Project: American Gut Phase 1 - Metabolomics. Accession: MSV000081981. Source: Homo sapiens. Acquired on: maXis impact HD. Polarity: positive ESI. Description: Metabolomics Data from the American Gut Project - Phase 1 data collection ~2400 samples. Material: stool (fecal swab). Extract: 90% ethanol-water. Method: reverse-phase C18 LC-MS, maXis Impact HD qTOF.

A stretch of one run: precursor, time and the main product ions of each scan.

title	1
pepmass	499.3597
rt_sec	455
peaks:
m/z 499.359 intensidad 100
m/z 297.267 intensidad 10
m/z 221.145 intensidad 9
m/z 150.057 intensidad 9
m/z 339.322 intensidad 7
m/z 381.309 intensidad 7
m/z 83.087 intensidad 7
m/z 146.113 intensidad 7
m/z 120.962 intensidad 7
m/z 184.890 intensidad 6
m/z 389.153 intensidad 6
m/z 283.263 intensidad 6
m/z 133.086 intensidad 6
m/z 441.326 intensidad 6
$$$$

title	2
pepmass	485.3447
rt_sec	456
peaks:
m/z 485.346 intensidad 100
m/z 276.154 intensidad 3
m/z 357.271 intensidad 3
m/z 306.147 intensidad 3
m/z 482.321 intensidad 2
m/z 131.070 intensidad 2
m/z 89.055 intensidad 2
m/z 343.260 intensidad 2
m/z 169.041 intensidad 2
m/z 177.111 intensidad 2
m/z 133.102 intensidad 2
m/z 149.134 intensidad 2
m/z 482.457 intensidad 2
m/z 239.109 intensidad 2
$$$$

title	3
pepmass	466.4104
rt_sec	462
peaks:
m/z 449.387 intensidad 100
m/z 89.060 intensidad 27
m/z 450.388 intensidad 19
m/z 239.153 intensidad 18
m/z 133.084 intensidad 17
m/z 240.148 intensidad 10
m/z 221.136 intensidad 8
m/z 405.302 intensidad 7
m/z 227.202 intensidad 7
m/z 297.293 intensidad 7
m/z 199.133 intensidad 6
m/z 109.075 intensidad 6
m/z 464.346 intensidad 6
m/z 109.106 intensidad 6
$$$$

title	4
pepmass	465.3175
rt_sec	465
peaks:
m/z 465.322 intensidad 100
m/z 98.984 intensidad 34
m/z 405.300 intensidad 13
m/z 225.052 intensidad 12
m/z 406.269 intensidad 11
m/z 133.084 intensidad 10
m/z 404.298 intensidad 10
m/z 463.404 intensidad 10
m/z 309.206 intensidad 9
m/z 131.081 intensidad 8
m/z 165.093 intensidad 7
m/z 257.204 intensidad 7
m/z 316.238 intensidad 7
m/z 357.333 intensidad 7
$$$$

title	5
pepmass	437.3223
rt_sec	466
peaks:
m/z 98.983 intensidad 100
m/z 437.327 intensidad 89
m/z 435.303 intensidad 11
m/z 81.070 intensidad 8
m/z 95.084 intensidad 5
m/z 349.139 intensidad 5
m/z 125.093 intensidad 5
m/z 183.051 intensidad 5
m/z 239.146 intensidad 4
m/z 100.990 intensidad 4
m/z 85.101 intensidad 4
m/z 200.992 intensidad 4
m/z 123.118 intensidad 3
m/z 214.012 intensidad 3
$$$$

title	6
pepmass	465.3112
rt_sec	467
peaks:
m/z 465.317 intensidad 100
m/z 405.305 intensidad 27
m/z 406.299 intensidad 12
m/z 445.464 intensidad 10
m/z 98.983 intensidad 10
m/z 345.274 intensidad 9
m/z 228.199 intensidad 8
m/z 239.146 intensidad 8
m/z 95.086 intensidad 8
m/z 319.299 intensidad 8
m/z 232.127 intensidad 6
m/z 407.278 intensidad 6
m/z 410.799 intensidad 6
m/z 177.115 intensidad 6
$$$$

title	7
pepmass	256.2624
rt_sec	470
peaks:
m/z 256.266 intensidad 100
m/z 186.185 intensidad 7
m/z 137.098 intensidad 7
m/z 237.148 intensidad 6
m/z 167.087 intensidad 6
m/z 184.135 intensidad 6
m/z 83.084 intensidad 5
$$$$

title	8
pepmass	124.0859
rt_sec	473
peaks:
m/z 124.086 intensidad 100
m/z 83.057 intensidad 1
$$$$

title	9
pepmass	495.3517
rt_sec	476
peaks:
m/z 311.295 intensidad 100
m/z 89.059 intensidad 26
m/z 133.085 intensidad 20
m/z 312.299 intensidad 15
m/z 177.110 intensidad 12
m/z 98.983 intensidad 6
m/z 134.088 intensidad 4
m/z 265.165 intensidad 4
m/z 131.071 intensidad 3
m/z 87.044 intensidad 3
m/z 221.138 intensidad 3
m/z 267.276 intensidad 3
m/z 353.215 intensidad 3
m/z 477.432 intensidad 3
$$$$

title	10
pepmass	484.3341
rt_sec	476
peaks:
m/z 311.293 intensidad 100
m/z 312.293 intensidad 15
m/z 267.265 intensidad 11
m/z 117.088 intensidad 9
m/z 377.215 intensidad 7
m/z 481.362 intensidad 7
m/z 133.090 intensidad 7
m/z 125.134 intensidad 6
m/z 482.826 intensidad 6
m/z 351.219 intensidad 6
m/z 289.170 intensidad 5
m/z 251.191 intensidad 5
m/z 83.083 intensidad 5
m/z 185.133 intensidad 5
$$$$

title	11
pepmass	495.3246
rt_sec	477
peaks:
m/z 495.323 intensidad 100
m/z 311.294 intensidad 42
m/z 133.085 intensidad 12
m/z 89.059 intensidad 10
m/z 177.111 intensidad 7
m/z 312.299 intensidad 7
m/z 221.137 intensidad 4
m/z 95.086 intensidad 2
m/z 267.264 intensidad 2
m/z 117.091 intensidad 2
m/z 175.098 intensidad 2
m/z 267.173 intensidad 2
m/z 137.130 intensidad 1
m/z 313.306 intensidad 1
$$$$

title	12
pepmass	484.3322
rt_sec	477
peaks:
m/z 311.294 intensidad 100
m/z 312.297 intensidad 36
m/z 166.087 intensidad 14
m/z 144.074 intensidad 12
m/z 90.062 intensidad 9
m/z 313.299 intensidad 8
m/z 351.207 intensidad 7
m/z 377.213 intensidad 7
m/z 133.087 intensidad 6
m/z 310.987 intensidad 6
m/z 125.131 intensidad 5
m/z 188.103 intensidad 5
m/z 81.070 intensidad 5
m/z 267.262 intensidad 5
$$$$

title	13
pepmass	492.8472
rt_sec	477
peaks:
m/z 311.293 intensidad 100
m/z 133.085 intensidad 18
m/z 89.060 intensidad 17
m/z 312.298 intensidad 17
m/z 177.115 intensidad 16
m/z 188.104 intensidad 7
m/z 297.283 intensidad 6
m/z 83.079 intensidad 6
m/z 210.126 intensidad 5
m/z 267.267 intensidad 5
m/z 475.380 intensidad 5
m/z 351.201 intensidad 5
m/z 433.334 intensidad 4
m/z 90.061 intensidad 4
$$$$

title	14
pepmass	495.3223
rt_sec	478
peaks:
m/z 495.324 intensidad 100
m/z 311.296 intensidad 32
m/z 312.297 intensidad 10
m/z 89.058 intensidad 5
m/z 177.111 intensidad 4
m/z 98.984 intensidad 2
m/z 221.139 intensidad 2
m/z 133.081 intensidad 2
m/z 493.346 intensidad 1
m/z 435.364 intensidad 1
m/z 159.101 intensidad 1
m/z 133.117 intensidad 1
m/z 343.252 intensidad 1
m/z 488.902 intensidad 1
$$$$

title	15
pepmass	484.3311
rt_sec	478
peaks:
m/z 311.294 intensidad 100
m/z 312.299 intensidad 31
m/z 481.357 intensidad 10
m/z 166.090 intensidad 10
m/z 89.061 intensidad 9
m/z 95.089 intensidad 7
m/z 97.100 intensidad 6
m/z 310.319 intensidad 6
m/z 137.136 intensidad 6
m/z 236.945 intensidad 6
m/z 185.125 intensidad 5
m/z 188.099 intensidad 5
m/z 254.281 intensidad 5
m/z 229.128 intensidad 5
$$$$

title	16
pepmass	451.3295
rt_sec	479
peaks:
m/z 311.297 intensidad 100
m/z 312.294 intensidad 21
m/z 133.084 intensidad 15
m/z 177.112 intensidad 12
m/z 449.339 intensidad 9
m/z 89.060 intensidad 7
m/z 397.259 intensidad 7
m/z 313.309 intensidad 6
m/z 293.256 intensidad 6
m/z 131.064 intensidad 5
m/z 137.128 intensidad 5
m/z 183.174 intensidad 5
m/z 81.072 intensidad 5
m/z 123.117 intensidad 5
$$$$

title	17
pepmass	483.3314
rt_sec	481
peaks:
m/z 483.329 intensidad 100
m/z 480.546 intensidad 17
m/z 481.555 intensidad 8
m/z 123.121 intensidad 6
m/z 138.086 intensidad 6
m/z 255.233 intensidad 5
m/z 389.173 intensidad 5
m/z 97.099 intensidad 5
m/z 177.098 intensidad 4
m/z 481.303 intensidad 4
m/z 151.014 intensidad 4
m/z 175.134 intensidad 4
m/z 333.206 intensidad 4
m/z 355.166 intensidad 4
$$$$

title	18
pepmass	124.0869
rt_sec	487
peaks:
m/z 124.086 intensidad 100
m/z 83.058 intensidad 2
$$$$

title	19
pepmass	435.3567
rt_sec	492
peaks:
m/z 98.983 intensidad 100
m/z 116.994 intensidad 10
m/z 267.173 intensidad 10
m/z 311.310 intensidad 6
m/z 432.877 intensidad 4
m/z 285.189 intensidad 4
m/z 147.101 intensidad 4
m/z 232.005 intensidad 3
m/z 209.160 intensidad 3
m/z 194.993 intensidad 3
m/z 90.972 intensidad 3
m/z 433.302 intensidad 3
m/z 85.102 intensidad 3
m/z 164.979 intensidad 3
$$$$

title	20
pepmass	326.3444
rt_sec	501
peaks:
m/z 326.341 intensidad 100
m/z 284.295 intensidad 14
m/z 324.335 intensidad 11
m/z 173.094 intensidad 10
m/z 205.199 intensidad 9
m/z 89.058 intensidad 9
m/z 294.918 intensidad 9
m/z 310.249 intensidad 9
m/z 116.107 intensidad 7
m/z 282.271 intensidad 7
m/z 309.214 intensidad 7
m/z 137.136 intensidad 7
m/z 162.116 intensidad 7
m/z 138.135 intensidad 6
$$$$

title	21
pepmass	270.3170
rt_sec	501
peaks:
m/z 270.317 intensidad 100
m/z 91.055 intensidad 14
m/z 125.136 intensidad 8
m/z 221.153 intensidad 8
m/z 231.874 intensidad 8
m/z 190.081 intensidad 8
m/z 254.245 intensidad 7
m/z 170.151 intensidad 7
$$$$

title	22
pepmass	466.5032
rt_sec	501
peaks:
m/z 466.498 intensidad 100
m/z 98.983 intensidad 56
m/z 216.110 intensidad 18
m/z 149.127 intensidad 16
m/z 182.115 intensidad 15
m/z 366.349 intensidad 15
m/z 370.257 intensidad 15
m/z 449.078 intensidad 15
m/z 250.148 intensidad 15
m/z 166.092 intensidad 13
m/z 188.130 intensidad 12
m/z 240.138 intensidad 12
m/z 195.124 intensidad 12
m/z 239.124 intensidad 12
$$$$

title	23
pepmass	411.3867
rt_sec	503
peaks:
m/z 109.100 intensidad 100
m/z 409.223 intensidad 11
m/z 267.265 intensidad 11
m/z 111.114 intensidad 9
m/z 245.163 intensidad 9
m/z 98.980 intensidad 8
m/z 279.704 intensidad 8
m/z 189.017 intensidad 8
m/z 229.158 intensidad 8
m/z 393.379 intensidad 8
m/z 109.032 intensidad 7
m/z 110.106 intensidad 7
m/z 86.092 intensidad 6
m/z 394.391 intensidad 5
$$$$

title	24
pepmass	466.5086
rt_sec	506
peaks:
m/z 98.984 intensidad 100
m/z 192.948 intensidad 75
m/z 224.063 intensidad 66
m/z 227.208 intensidad 63
m/z 177.111 intensidad 59
m/z 83.087 intensidad 55
m/z 250.253 intensidad 55
m/z 141.164 intensidad 52
m/z 115.074 intensidad 48
m/z 223.170 intensidad 48
m/z 313.226 intensidad 46
m/z 279.175 intensidad 43
m/z 226.041 intensidad 41
m/z 242.240 intensidad 41
$$$$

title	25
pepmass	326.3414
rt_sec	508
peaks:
m/z 326.339 intensidad 100
m/z 284.291 intensidad 50
m/z 307.268 intensidad 7
m/z 310.316 intensidad 6
m/z 284.261 intensidad 6
m/z 261.902 intensidad 5
m/z 202.976 intensidad 5
m/z 196.179 intensidad 5
m/z 84.079 intensidad 5
m/z 185.078 intensidad 4
m/z 324.328 intensidad 4
m/z 195.119 intensidad 4
m/z 124.958 intensidad 3
m/z 285.300 intensidad 3
$$$$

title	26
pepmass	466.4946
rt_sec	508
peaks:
m/z 466.498 intensidad 100
m/z 98.981 intensidad 17
m/z 149.023 intensidad 13
m/z 113.847 intensidad 12
m/z 89.058 intensidad 11
m/z 155.099 intensidad 11
m/z 193.194 intensidad 10
m/z 366.189 intensidad 10
m/z 154.121 intensidad 9
m/z 162.109 intensidad 9
m/z 119.087 intensidad 9
m/z 243.242 intensidad 9
m/z 139.151 intensidad 8
m/z 184.121 intensidad 8
$$$$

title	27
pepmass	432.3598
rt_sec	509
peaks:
m/z 98.983 intensidad 100
m/z 167.070 intensidad 16
m/z 116.995 intensidad 11
m/z 109.103 intensidad 8
m/z 137.061 intensidad 8
m/z 194.989 intensidad 7
m/z 207.106 intensidad 7
m/z 228.999 intensidad 7
m/z 165.092 intensidad 6
m/z 275.203 intensidad 5
m/z 80.975 intensidad 5
m/z 133.066 intensidad 5
m/z 140.080 intensidad 5
m/z 161.059 intensidad 5
$$$$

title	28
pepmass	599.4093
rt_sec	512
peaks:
m/z 599.415 intensidad 100
m/z 579.486 intensidad 6
m/z 177.112 intensidad 5
m/z 87.045 intensidad 5
m/z 133.084 intensidad 5
m/z 580.491 intensidad 5
m/z 596.519 intensidad 4
m/z 89.058 intensidad 4
m/z 579.361 intensidad 4
m/z 144.077 intensidad 3
m/z 596.390 intensidad 3
m/z 578.767 intensidad 3
m/z 83.084 intensidad 3
m/z 126.064 intensidad 3
$$$$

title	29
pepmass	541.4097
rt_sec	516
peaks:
m/z 541.406 intensidad 100
m/z 538.375 intensidad 13
m/z 87.042 intensidad 6
m/z 539.397 intensidad 6
m/z 114.064 intensidad 6
m/z 282.281 intensidad 5
m/z 175.114 intensidad 4
m/z 133.087 intensidad 4
m/z 132.102 intensidad 3
m/z 228.814 intensidad 3
m/z 538.885 intensidad 3
m/z 539.513 intensidad 3
m/z 257.136 intensidad 3
m/z 291.224 intensidad 3
$$$$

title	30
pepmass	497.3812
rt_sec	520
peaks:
m/z 497.383 intensidad 100
m/z 494.568 intensidad 80
m/z 98.985 intensidad 32
m/z 495.576 intensidad 26
m/z 187.040 intensidad 14
m/z 494.353 intensidad 11
m/z 267.141 intensidad 8
m/z 494.510 intensidad 8
m/z 495.427 intensidad 8
m/z 495.303 intensidad 7
m/z 365.215 intensidad 6
m/z 495.231 intensidad 6
m/z 475.755 intensidad 6
m/z 190.902 intensidad 6
$$$$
